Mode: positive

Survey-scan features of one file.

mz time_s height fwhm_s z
357.261 1032 1.5e2 11 -
703.567 1032 1.1e2 8 -
746.581 1032 9.7e1 5 -
769.641 1032 4.4e1 3 -
654.572 1032 1.4e2 11 -
144.983 1032 1.0e2 17 -
488.395 1032 1.0e2 21 -
525.410 1032 9.4e1 5 -
470.441 1032 8.7e1 6 -
408.352 1032 8.2e1 11 -
772.629 1032 6.9e1 4 -
599.517 1033 1.7e2 6 -
393.317 1033 1.4e2 59 -
490.412 1033 1.3e2 5 -
699.590 1033 1.3e2 23 -
466.418 1033 1.2e2 12 -
462.389 1033 1.1e2 12 -
710.616 1033 1.0e2 11 -
498.497 1033 8.1e1 9 -
1009.870 1033 5.9e1 7 -
427.392 1033 5.4e1 9 -
1040.917 1033 4.8e1 4 -
939.804 1033 4.7e1 3 -
478.418 1034 1.3e2 17 -
415.301 1034 1.3e2 37 -
658.624 1034 8.8e1 7 -
729.596 1034 7.3e1 3 -
979.817 1034 5.8e1 5 -
369.315 1034 5.7e1 11 -
745.584 1034 5.4e1 6 -
396.333 1034 1.6e2 19 -
626.549 1034 1.6e2 9 -
420.327 1034 7.6e1 5 -
392.302 1034 5.5e1 5 -
995.845 1034 5.3e1 14 -
434.362 1034 4.9e1 7 -
714.624 1035 1.1e2 3 -
1013.873 1035 5.5e1 7 -
743.603 1035 5.0e1 3 -
520.470 1035 1.6e2 9 -
690.626 1035 1.5e2 5 -
650.633 1035 1.3e2 3 -
379.305 1035 1.3e2 27 -
464.401 1035 1.2e2 11 -
433.354 1035 7.5e1 3 -
472.376 1035 6.9e1 21 -
1081.952 1035 5.7e1 5 -
965.803 1035 5.2e1 3 -
923.742 1035 5.1e1 5 -
506.451 1036 1.7e2 9 -
612.518 1036 1.6e2 2 -
516.431 1036 1.3e2 19 -
436.379 1036 7.5e1 12 -
426.381 1036 6.4e1 10 -
999.877 1036 6.1e1 3 -
377.313 1036 5.6e1 13 -
458.359 1036 5.4e1 4 -
456.434 1036 5.3e1 3 -
1019.859 1036 5.0e1 10 -
589.521 1036 1.5e2 5 -
424.363 1036 1.4e2 18 -
406.326 1036 5.9e1 11 -
1037.904 1036 4.6e1 4 -
483.447 1037 1.5e2 7 -
369.320 1037 6.2e1 4 -
706.717 1037 5.4e1 3 -
402.296 1037 5.4e1 6 -
953.797 1037 5.0e1 10 -
1049.908 1037 4.8e1 5 -
670.573 1037 1.5e2 13 -
715.610 1037 9.8e1 4 -
394.340 1037 7.7e1 5 -
723.621 1037 7.6e1 10 -
920.740 1037 6.3e1 6 -
444.345 1037 5.6e1 8 -
1073.927 1037 4.9e1 6 -
1076.935 1037 4.5e1 4 -
366.320 1038 1.2e2 11 -
380.323 1038 9.5e1 18 -
418.324 1038 4.9e1 5 -
961.782 1038 4.9e1 3 -
471.369 1038 1.2e2 30 -
423.356 1038 1.2e2 7 -
681.570 1038 1.1e2 6 -
744.593 1038 8.0e1 5 -
1007.861 1038 5.7e1 5 -
699.595 1039 1.4e2 5 -
682.601 1039 1.3e2 3 -
273.169 1039 1.0e2 22 -
512.510 1039 8.8e1 9 -
1097.948 1039 4.3e1 6 -
647.582 1039 1.4e2 8 -
469.431 1039 1.3e2 6 -
1054.922 1039 4.4e1 6 -
494.446 1040 1.6e2 28 -
639.542 1040 1.5e2 10 -
698.609 1040 1.5e2 3 -
408.358 1040 8.8e1 5 -
738.611 1040 7.7e1 6 -
989.818 1040 5.2e1 5 -
